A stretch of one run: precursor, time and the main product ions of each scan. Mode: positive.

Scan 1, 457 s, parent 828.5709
764.190 69
764.527 101
764.861 84
774.857 113
775.192 130
775.522 114
783.542 130
783.877 171
784.208 110
802.888 130
803.223 121
803.559 112
808.880 112
809.215 135
809.549 82
824.894 90
827.060 79
828.571 999

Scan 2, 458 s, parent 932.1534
806.560 44
807.062 38
807.560 24
872.258 22
872.592 41
872.926 29
873.259 19
876.927 22
877.268 17
902.629 153
903.132 132
903.635 65
906.278 23
906.612 33
906.951 27
907.286 18
930.642 111
932.153 999

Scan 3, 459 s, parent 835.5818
774.861 50
775.192 61
775.528 45
783.543 120
783.876 130
784.211 66
784.545 41
790.786 31
806.560 364
807.063 266
807.563 88
808.881 52
809.213 109
809.551 89
809.887 53
832.247 33
832.574 40
835.582 999

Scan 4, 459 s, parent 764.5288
685.440 53
706.813 41
707.142 31
721.979 28
722.228 27
722.477 26
736.158 24
740.832 44
741.172 47
741.505 37
760.516 41
760.851 203
761.183 188
761.519 101
761.852 29
762.253 37
762.498 30
764.529 999

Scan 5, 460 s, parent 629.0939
117.056 6
609.410 20
609.747 22
610.079 9
627.413 5
629.094 999

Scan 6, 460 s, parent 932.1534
175.105 13
806.562 31
807.058 30
807.563 17
872.255 14
872.593 21
872.926 20
876.926 19
877.264 28
877.597 15
902.629 72
903.131 61
903.634 32
906.278 20
906.613 30
906.950 23
930.644 115
932.153 999

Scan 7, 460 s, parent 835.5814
775.191 33
775.524 24
783.541 96
783.875 108
784.210 77
784.541 33
791.038 25
806.560 274
807.061 187
807.563 71
808.879 45
809.212 84
809.549 64
809.884 29
832.238 28
832.574 28
832.910 27
835.581 999

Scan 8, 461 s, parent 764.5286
685.446 52
706.816 41
707.146 60
711.480 40
736.160 35
736.499 37
740.836 45
741.170 54
741.497 36
745.507 38
760.514 59
760.851 338
761.182 235
761.519 167
761.855 58
762.252 40
762.505 40
764.528 999

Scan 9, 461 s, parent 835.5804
774.857 20
775.527 20
783.541 86
783.875 103
784.208 67
784.544 38
806.558 172
807.060 130
807.562 46
808.879 35
809.210 66
809.547 50
809.884 34
832.237 21
832.574 33
832.902 26
833.243 20
835.580 999

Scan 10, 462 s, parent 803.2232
157.094 134
745.505 63
745.829 60
779.524 65
779.863 85
780.199 75
783.541 550
783.876 568
784.210 330
784.540 167
784.876 67
799.545 153
799.875 170
800.206 112
800.555 244
801.060 221
801.550 128
803.223 999

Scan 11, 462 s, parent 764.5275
685.438 77
706.813 50
707.144 54
707.478 52
740.831 62
741.166 60
741.504 55
745.499 43
747.988 43
760.513 69
760.848 320
761.183 260
761.519 143
761.851 49
762.002 45
762.255 56
762.509 51
764.527 999

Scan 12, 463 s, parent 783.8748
726.156 13
726.487 13
760.180 37
760.513 44
760.847 27
761.182 11
764.194 22
764.527 27
764.861 17
765.521 12
779.862 12
780.029 18
780.193 49
780.276 19
780.529 51
780.772 11
780.859 17
783.874 999

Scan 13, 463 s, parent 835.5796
779.865 18
783.539 70
783.874 80
784.210 49
784.544 24
790.784 16
806.558 81
807.059 48
807.566 19
808.877 19
809.214 47
809.548 41
809.884 23
832.240 16
832.572 22
832.908 19
833.237 17
835.579 999

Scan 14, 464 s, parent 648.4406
628.087 25
628.417 21
628.758 330
629.093 251
629.428 140
629.761 58
648.440 999

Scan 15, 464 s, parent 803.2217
157.094 78
745.504 71
745.839 69
779.527 103
779.863 88
780.195 64
783.541 521
783.875 601
784.209 357
784.542 175
784.880 82
799.543 153
799.871 156
800.205 140
800.551 171
801.061 100
801.549 82
803.222 999

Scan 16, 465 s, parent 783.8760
380.238 10
726.161 11
726.492 10
760.181 20
760.515 30
760.850 22
764.193 21
764.528 16
764.863 11
765.192 10
779.863 20
780.034 12
780.196 70
780.276 16
780.532 65
780.774 10
780.863 23
783.876 999

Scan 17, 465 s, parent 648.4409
628.422 14
628.759 224
629.094 178
629.428 96
629.763 43
630.098 11
648.442 999

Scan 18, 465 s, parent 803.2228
745.508 62
745.840 58
746.176 39
779.526 84
779.862 108
780.196 58
783.541 404
783.876 523
784.210 283
784.543 161
784.877 80
799.542 112
799.875 143
800.207 102
800.545 105
801.060 46
801.544 58
803.223 999

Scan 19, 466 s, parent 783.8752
438.285 10
467.304 10
726.157 14
726.488 9
760.181 23
760.514 21
760.852 16
764.195 13
764.522 12
764.860 9
779.860 20
780.025 16
780.197 64
780.279 19
780.530 64
780.777 11
780.862 21
783.875 999

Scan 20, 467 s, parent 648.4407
117.055 7
389.239 7
447.289 7
608.420 10
628.421 8
628.757 162
629.093 131
629.428 85
629.762 36
630.093 16
648.440 999

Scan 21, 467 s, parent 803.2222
745.504 53
745.836 61
746.176 42
779.528 98
779.861 111
780.190 57
780.529 46
783.540 431
783.874 540
784.211 331
784.542 162
784.875 78
785.196 41
799.538 135
799.873 154
800.206 107
800.540 61
803.223 999

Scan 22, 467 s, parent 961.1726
835.579 61
836.080 52
836.582 36
843.234 24
843.568 22
876.926 23
877.260 31
877.593 30
911.280 35
911.616 24
931.647 391
932.149 363
932.651 188
933.151 57
940.301 21
940.640 23
959.658 141
961.172 999

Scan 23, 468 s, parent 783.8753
409.260 9
496.323 11
726.491 11
736.733 9
760.179 19
760.516 23
760.843 12
764.519 10
764.860 10
765.516 9
779.862 21
780.024 12
780.195 75
780.274 20
780.531 79
780.863 27
781.566 18
783.874 999

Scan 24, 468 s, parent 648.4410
175.105 7
447.284 5
608.418 10
628.088 8
628.415 6
628.757 107
629.092 93
629.426 49
629.763 26
646.760 5
648.440 999

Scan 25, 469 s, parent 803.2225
745.505 52
745.836 75
779.527 112
779.859 128
780.199 99
780.528 39
783.540 503
783.875 556
784.212 324
784.544 158
784.877 70
785.211 43
799.544 131
799.874 122
800.206 85
800.536 45
801.531 42
803.222 999

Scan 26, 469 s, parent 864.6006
783.539 79
783.872 100
784.209 74
802.889 94
803.223 122
803.555 107
835.579 424
836.080 333
836.585 126
842.903 81
843.234 111
843.566 74
861.590 50
861.921 55
862.251 309
862.583 392
862.917 320
864.601 999

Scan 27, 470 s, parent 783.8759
409.256 9
726.154 12
726.492 11
736.991 9
760.177 13
760.850 10
765.184 9
779.863 32
780.027 12
780.197 99
780.276 15
780.532 73
780.780 11
780.864 27
781.199 9
781.503 11
781.553 11
783.875 999

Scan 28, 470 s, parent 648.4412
117.056 7
608.421 14
628.758 63
629.094 52
629.429 23
629.761 13
630.092 6
648.441 999

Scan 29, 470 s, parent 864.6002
783.539 64
783.877 84
784.207 64
802.889 84
803.225 114
803.557 98
835.580 320
836.082 235
836.584 85
842.904 57
843.238 48
843.575 50
861.589 45
861.921 60
862.251 300
862.585 390
862.918 299
864.601 999

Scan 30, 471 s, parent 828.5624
157.093 62
770.521 51
779.529 55
779.864 55
780.200 47
783.540 202
783.875 242
784.210 162
784.541 78
798.884 40
802.546 55
802.888 299
803.224 397
803.558 286
803.890 165
804.224 85
827.057 58
828.562 999

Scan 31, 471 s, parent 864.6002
783.539 62
783.875 89
784.206 57
802.886 69
803.223 102
803.556 107
803.889 36
835.579 271
836.081 211
836.581 83
842.902 45
843.237 49
843.569 42
861.921 39
862.250 330
862.585 419
862.917 330
864.600 999

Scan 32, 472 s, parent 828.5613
157.093 73
779.530 68
779.861 98
780.196 54
783.540 245
783.876 260
784.211 187
784.545 88
790.787 42
799.213 44
802.547 47
802.887 301
803.224 381
803.557 320
803.891 154
804.222 80
804.554 55
828.561 999

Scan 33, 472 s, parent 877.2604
783.878 74
813.553 107
813.886 138
814.219 113
814.552 61
817.899 69
828.226 129
828.560 238
828.893 151
829.229 81
835.578 842
836.080 761
836.581 420
837.088 115
847.572 88
847.914 90
848.243 62
877.259 999

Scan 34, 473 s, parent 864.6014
783.542 46
783.874 63
784.211 49
802.889 70
803.224 96
803.561 67
803.893 30
813.890 31
835.580 154
836.083 113
836.587 45
843.238 37
861.589 30
861.925 33
862.250 262
862.585 368
862.920 308
864.601 999

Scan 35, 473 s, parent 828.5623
157.094 50
779.528 58
779.865 59
780.199 44
783.539 207
783.876 249
784.210 183
784.544 105
790.788 42
798.880 56
799.213 43
802.888 375
803.222 443
803.556 341
803.893 162
804.223 104
827.056 58
828.561 999

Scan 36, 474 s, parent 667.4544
519.259 17
647.431 40
647.769 35
648.106 341
648.440 352
648.777 198
649.110 92
649.444 32
663.458 16
663.785 31
663.934 31
664.117 25
664.190 25
664.451 42
665.352 17
667.454 999

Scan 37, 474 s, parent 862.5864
783.539 151
783.876 157
784.209 128
784.545 64
799.212 56
802.213 64
802.888 385
803.221 398
803.557 296
803.891 165
804.219 89
813.551 112
813.886 125
814.221 80
816.300 57
816.551 66
842.902 67
862.586 999

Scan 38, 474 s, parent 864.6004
783.539 39
783.874 57
784.208 35
802.888 53
803.220 82
803.556 67
803.892 35
813.556 20
813.883 32
835.579 78
836.080 69
836.583 25
861.588 22
861.924 26
862.250 264
862.585 333
862.919 285
864.600 999

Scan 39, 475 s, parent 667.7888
519.260 15
647.433 25
647.768 34
648.107 371
648.440 362
648.775 161
649.106 59
649.440 38
665.353 19
667.788 999

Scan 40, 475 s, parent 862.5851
783.538 142
783.874 184
784.207 139
798.878 52
799.546 56
802.552 56
802.889 302
803.222 404
803.558 258
803.889 123
804.222 80
813.549 65
813.888 112
814.218 81
816.299 61
816.548 50
859.100 64
862.585 999

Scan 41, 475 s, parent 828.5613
779.533 68
779.859 75
783.540 269
783.876 293
784.209 225
784.540 130
798.881 73
799.207 73
802.219 60
802.550 93
802.887 540
803.222 654
803.553 454
803.892 241
804.225 134
804.546 65
827.059 59
828.560 999

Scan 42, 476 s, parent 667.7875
519.257 15
648.104 300
648.440 234
648.773 125
649.109 65
649.443 20
667.787 999

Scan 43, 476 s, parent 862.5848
157.094 72
783.535 129
783.873 193
784.211 121
799.209 80
802.546 77
802.887 401
803.222 456
803.556 348
803.885 162
804.217 97
804.548 83
813.546 107
813.886 92
814.217 94
816.545 89
833.233 69
862.582 999

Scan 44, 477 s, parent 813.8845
648.108 34
648.438 34
751.505 30
765.188 36
773.262 32
773.517 47
783.539 507
783.875 743
784.208 534
784.542 318
784.877 119
785.207 40
790.202 39
791.203 31
794.208 36
794.535 52
812.217 52
813.884 999

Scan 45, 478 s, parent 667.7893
648.106 281
648.441 208
648.777 107
649.109 50
649.447 14
664.452 13
667.788 999

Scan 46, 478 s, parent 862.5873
157.093 140
783.541 153
783.874 201
784.209 121
802.554 68
802.889 362
803.222 527
803.557 369
803.893 184
804.222 104
804.549 68
813.550 87
813.885 150
814.222 117
816.297 73
859.104 98
859.601 72
862.586 999

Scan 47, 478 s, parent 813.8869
648.105 57
760.193 35
760.519 45
765.189 44
765.519 37
768.771 37
783.541 496
783.876 686
784.211 493
784.545 257
784.876 103
785.205 45
789.534 50
789.869 60
791.538 41
794.539 64
812.220 46
813.885 999

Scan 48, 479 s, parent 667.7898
647.434 10
648.107 190
648.441 144
648.776 85
649.109 38
649.444 12
667.789 999

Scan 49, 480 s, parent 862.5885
157.094 117
783.542 115
783.875 213
784.208 134
799.209 95
802.557 97
802.890 391
803.225 559
803.557 380
803.892 238
804.220 87
813.551 122
813.885 157
814.219 103
816.551 71
859.103 136
859.603 71
862.586 999

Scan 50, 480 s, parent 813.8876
648.105 59
751.507 34
760.184 36
760.509 44
765.528 44
769.019 40
783.543 468
783.876 706
784.210 567
784.544 308
784.875 114
789.533 69
789.866 48
790.528 36
794.539 44
811.544 34
812.217 51
813.887 999

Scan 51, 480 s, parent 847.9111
685.439 86
783.540 232
783.877 406
784.210 282
784.547 140
784.885 70
794.541 57
799.217 77
802.888 99
803.226 146
803.557 93
805.545 74
817.895 62
822.235 92
822.569 130
822.904 71
828.563 57
847.911 999

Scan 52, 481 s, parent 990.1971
864.608 62
865.106 55
865.604 45
911.287 21
911.622 22
930.294 51
930.635 90
930.968 87
931.305 44
945.315 24
960.674 254
961.177 240
961.675 103
962.177 40
964.667 22
964.992 20
988.689 163
990.196 999

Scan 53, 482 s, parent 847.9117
685.437 97
783.542 209
783.878 327
784.211 269
784.542 132
784.878 67
798.877 52
799.210 74
802.890 105
803.226 123
803.563 107
805.297 65
805.547 55
822.239 101
822.572 107
822.903 78
828.561 51
847.912 999

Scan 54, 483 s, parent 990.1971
175.108 16
864.604 43
865.105 40
865.611 22
881.607 18
930.304 51
930.632 85
930.968 56
931.299 32
931.639 22
945.305 18
960.671 128
961.177 137
961.678 72
962.182 26
964.645 22
988.687 157
990.197 999

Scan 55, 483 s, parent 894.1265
783.546 31
783.875 37
784.207 37
832.908 64
833.237 109
833.569 78
833.900 57
847.576 61
847.914 73
848.247 52
864.603 338
865.105 255
865.608 110
866.102 31
867.262 31
867.592 59
867.931 38
894.127 999

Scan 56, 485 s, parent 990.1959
864.599 25
865.100 25
881.934 19
882.263 20
930.296 58
930.632 73
930.967 60
931.304 35
931.628 18
945.305 15
960.669 77
961.175 80
961.672 32
964.314 14
964.658 21
964.986 20
988.686 128
990.194 999

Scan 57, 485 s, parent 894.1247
783.543 35
783.879 33
832.899 88
833.233 90
833.568 72
833.906 41
847.575 58
847.915 42
848.245 35
848.581 25
864.604 179
865.104 156
865.604 75
867.257 27
867.598 50
867.926 30
892.610 32
894.125 999

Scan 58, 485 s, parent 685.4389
666.788 34
667.116 31
667.455 371
667.789 326
668.122 182
668.461 59
681.799 33
681.957 23
682.129 420
682.464 564
682.799 335
683.134 178
683.459 69
683.802 28
685.438 999

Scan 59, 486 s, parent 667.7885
117.056 6
175.106 5
389.244 6
648.105 22
648.441 17
648.773 7
649.107 5
667.788 999

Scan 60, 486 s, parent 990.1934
865.104 14
881.596 16
881.938 14
930.296 45
930.631 74
930.965 55
931.300 32
931.636 16
945.637 13
960.666 45
961.173 38
961.674 15
964.317 13
964.643 16
964.991 13
965.318 13
988.683 83
990.192 999

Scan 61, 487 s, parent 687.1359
667.454 400
667.787 398
668.123 209
668.457 87
668.791 44
685.436 911
687.135 999

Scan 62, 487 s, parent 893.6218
157.094 22
802.886 27
832.902 83
833.233 103
833.565 80
833.905 48
834.240 24
847.576 24
847.910 37
848.240 26
864.601 77
865.105 45
865.601 25
866.922 36
867.257 77
867.590 58
867.922 34
893.621 999

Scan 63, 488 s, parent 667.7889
389.243 6
447.287 6
467.305 5
648.104 11
648.444 8
667.789 999

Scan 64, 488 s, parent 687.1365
667.454 386
667.788 401
668.124 194
668.457 92
668.790 39
685.437 727
687.136 999

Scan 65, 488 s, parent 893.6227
157.093 27
783.539 13
803.562 21
832.902 74
833.231 91
833.567 47
833.902 45
834.237 15
847.904 24
848.242 13
864.601 35
865.105 24
866.922 25
867.259 61
867.589 54
867.926 31
868.261 20
893.622 999

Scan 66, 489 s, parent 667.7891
389.242 5
667.789 999

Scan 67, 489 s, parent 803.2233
667.461 24
667.787 23
745.507 18
745.839 27
750.176 18
750.513 17
779.526 18
783.539 108
783.877 111
784.210 68
784.544 50
784.884 21
799.211 38
799.545 128
799.880 79
800.212 35
800.542 18
803.223 999

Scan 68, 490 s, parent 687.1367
667.454 283
667.788 290
668.123 133
668.458 55
685.438 637
687.136 999

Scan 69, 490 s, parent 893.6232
157.094 15
784.204 15
803.225 15
832.898 66
833.233 86
833.569 52
833.902 35
834.237 14
837.250 11
838.239 12
847.919 12
864.604 12
866.922 29
867.258 60
867.594 49
867.926 37
868.260 12
893.623 999

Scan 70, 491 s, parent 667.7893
438.283 6
447.286 6
667.789 999

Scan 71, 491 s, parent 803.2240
667.454 14
667.788 16
750.177 14
750.511 16
779.525 16
779.862 14
780.274 13
783.541 73
783.874 82
784.208 56
784.541 31
784.868 16
799.213 37
799.544 91
799.879 74
800.214 24
800.545 17
803.222 999

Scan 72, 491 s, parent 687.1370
667.454 245
667.789 231
668.120 116
668.457 60
685.437 999
687.136 983

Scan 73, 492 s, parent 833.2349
667.791 60
685.437 189
686.440 87
783.539 93
783.874 130
784.207 103
784.541 69
802.887 364
803.221 496
803.556 392
803.891 268
804.224 102
813.549 70
830.813 107
831.062 137
831.318 81
831.562 76
833.235 999

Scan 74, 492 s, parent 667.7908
117.057 6
389.245 6
438.283 5
447.289 6
667.791 999

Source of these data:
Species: Paenibacillus
Instrument: impact HD
Study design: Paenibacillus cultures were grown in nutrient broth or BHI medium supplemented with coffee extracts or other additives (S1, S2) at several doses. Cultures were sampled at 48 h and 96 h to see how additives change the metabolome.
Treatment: no additive
Time: 96 h
Medium: BHI
Material: bacterial culture extract
Data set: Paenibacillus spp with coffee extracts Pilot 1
